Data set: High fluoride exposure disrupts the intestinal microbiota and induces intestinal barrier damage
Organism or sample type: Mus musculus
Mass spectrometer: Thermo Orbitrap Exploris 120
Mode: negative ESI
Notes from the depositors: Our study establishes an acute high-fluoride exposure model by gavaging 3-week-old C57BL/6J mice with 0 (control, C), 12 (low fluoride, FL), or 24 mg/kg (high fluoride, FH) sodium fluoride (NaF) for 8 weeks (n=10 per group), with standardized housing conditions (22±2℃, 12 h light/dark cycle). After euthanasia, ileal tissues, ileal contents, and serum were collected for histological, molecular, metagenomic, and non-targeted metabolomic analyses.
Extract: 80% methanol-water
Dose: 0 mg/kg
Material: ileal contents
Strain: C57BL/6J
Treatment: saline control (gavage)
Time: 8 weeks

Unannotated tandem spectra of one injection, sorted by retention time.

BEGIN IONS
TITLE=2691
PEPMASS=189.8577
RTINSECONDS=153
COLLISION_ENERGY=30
61.9882 11
102.9486 13
143.8648 100
146.9383 5
161.8755 25
189.8576 16
END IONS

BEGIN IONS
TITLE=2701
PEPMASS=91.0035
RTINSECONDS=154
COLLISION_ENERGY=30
44.9981 100
END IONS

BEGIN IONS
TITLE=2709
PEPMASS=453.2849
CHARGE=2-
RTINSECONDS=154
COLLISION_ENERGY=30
106.6076 5
153.0981 5
217.8591 8
263.8665 9
288.1818 5
407.2786 100
479.7094 5
642.7407 5
END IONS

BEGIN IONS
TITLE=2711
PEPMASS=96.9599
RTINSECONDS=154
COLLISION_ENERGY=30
78.9589 2
96.9599 100
END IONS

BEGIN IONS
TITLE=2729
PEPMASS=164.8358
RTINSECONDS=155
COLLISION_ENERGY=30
44.0709 2
72.0089 2
96.9599 3
119.0500 2
147.0449 8
164.8359 100
END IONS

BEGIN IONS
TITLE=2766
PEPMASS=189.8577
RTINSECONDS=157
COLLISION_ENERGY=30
61.9882 10
102.9486 12
143.8648 100
146.9383 5
161.8755 27
189.8576 17
END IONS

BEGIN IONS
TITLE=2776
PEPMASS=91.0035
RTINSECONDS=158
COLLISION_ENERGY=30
44.9981 100
END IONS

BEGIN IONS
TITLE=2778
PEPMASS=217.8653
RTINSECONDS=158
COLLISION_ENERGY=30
88.0402 13
127.8701 100
146.0823 11
172.8693 6
END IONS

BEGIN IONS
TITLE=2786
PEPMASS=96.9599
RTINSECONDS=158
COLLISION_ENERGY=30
78.9590 2
96.9599 100
END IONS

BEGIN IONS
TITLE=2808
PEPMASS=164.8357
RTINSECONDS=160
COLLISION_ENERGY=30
46.9015 1
79.9572 2
147.0446 8
164.8358 100
END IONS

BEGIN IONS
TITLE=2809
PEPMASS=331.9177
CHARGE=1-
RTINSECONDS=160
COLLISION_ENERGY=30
251.9521 40
267.0985 15
295.9413 100
END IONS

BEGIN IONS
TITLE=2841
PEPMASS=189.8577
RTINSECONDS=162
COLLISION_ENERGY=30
61.9882 10
102.9485 12
127.0761 3
143.8648 100
146.9384 4
161.8755 25
189.8575 16
END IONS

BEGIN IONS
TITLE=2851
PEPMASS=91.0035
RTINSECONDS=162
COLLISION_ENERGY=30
44.9981 100
END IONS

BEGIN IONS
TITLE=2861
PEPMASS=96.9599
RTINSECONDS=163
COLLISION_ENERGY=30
78.9589 3
96.9599 100
END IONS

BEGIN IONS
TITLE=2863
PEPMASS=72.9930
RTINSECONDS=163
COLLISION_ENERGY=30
44.9982 17
72.9930 100
END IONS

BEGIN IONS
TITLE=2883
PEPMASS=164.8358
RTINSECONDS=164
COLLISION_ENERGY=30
49.0386 2
49.9663 2
79.9575 2
96.9598 2
147.0446 9
152.9497 2
164.8358 100
END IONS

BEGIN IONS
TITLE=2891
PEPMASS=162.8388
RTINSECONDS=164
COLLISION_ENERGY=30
59.0137 1
73.0294 1
79.9572 1
91.0550 1
119.0506 1
160.0402 2
162.8387 100
END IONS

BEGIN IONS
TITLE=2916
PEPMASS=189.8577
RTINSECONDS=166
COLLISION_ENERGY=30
61.9883 11
102.9486 12
127.0761 4
143.8648 100
146.9384 4
161.8755 26
189.8577 16
END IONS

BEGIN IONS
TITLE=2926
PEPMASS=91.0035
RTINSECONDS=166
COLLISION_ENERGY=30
44.9981 100
END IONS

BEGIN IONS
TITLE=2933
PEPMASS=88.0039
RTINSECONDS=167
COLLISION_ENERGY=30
43.0189 81
44.0141 23
59.0138 11
60.9931 75
88.0040 100
END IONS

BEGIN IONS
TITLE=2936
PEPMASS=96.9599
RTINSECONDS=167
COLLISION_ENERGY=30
78.9589 3
96.9598 100
END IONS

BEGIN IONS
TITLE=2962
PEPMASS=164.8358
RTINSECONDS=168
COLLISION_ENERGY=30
59.0271 2
79.9574 3
80.9650 1
96.9601 3
147.0448 8
164.8358 100
END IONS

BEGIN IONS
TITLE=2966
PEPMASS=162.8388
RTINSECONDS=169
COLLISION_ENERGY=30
59.0137 1
79.9573 1
91.0551 1
119.0504 1
162.8387 100
END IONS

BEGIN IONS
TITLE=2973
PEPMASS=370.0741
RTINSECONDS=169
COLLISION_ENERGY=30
52.9453 9
112.9369 17
124.0104 10
138.8437 10
175.0771 10
197.8191 13
212.1393 94
244.1122 30
256.1300 35
290.1180 100
370.0739 55
END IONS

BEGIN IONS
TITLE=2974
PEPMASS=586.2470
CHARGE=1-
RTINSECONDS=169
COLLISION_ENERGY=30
78.8833 5
116.0710 7
327.1661 7
414.1987 15
464.1789 59
476.1780 62
494.1875 100
538.2269 18
568.2350 49
586.2466 18
END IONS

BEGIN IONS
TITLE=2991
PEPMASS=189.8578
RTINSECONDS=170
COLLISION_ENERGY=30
61.9883 11
102.9486 11
143.8648 100
146.9384 4
161.8755 31
189.8577 16
END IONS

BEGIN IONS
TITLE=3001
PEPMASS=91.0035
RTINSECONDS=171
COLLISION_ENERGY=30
44.9981 100
END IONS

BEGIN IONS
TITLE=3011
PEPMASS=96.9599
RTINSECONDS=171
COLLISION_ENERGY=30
78.9589 3
96.9599 100
END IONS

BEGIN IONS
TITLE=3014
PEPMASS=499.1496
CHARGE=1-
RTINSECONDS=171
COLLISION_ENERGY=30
115.8388 9
120.0121 10
169.0617 19
180.0658 10
220.8452 8
249.0879 13
250.0716 11
304.1299 100
348.1192 34
360.1180 15
378.1298 86
412.1159 12
END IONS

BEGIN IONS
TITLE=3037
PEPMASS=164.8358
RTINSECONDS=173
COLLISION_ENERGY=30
49.0070 1
49.0428 1
72.0088 2
79.9574 2
96.9600 2
145.1005 1
147.0449 9
156.0307 1
164.8358 100
END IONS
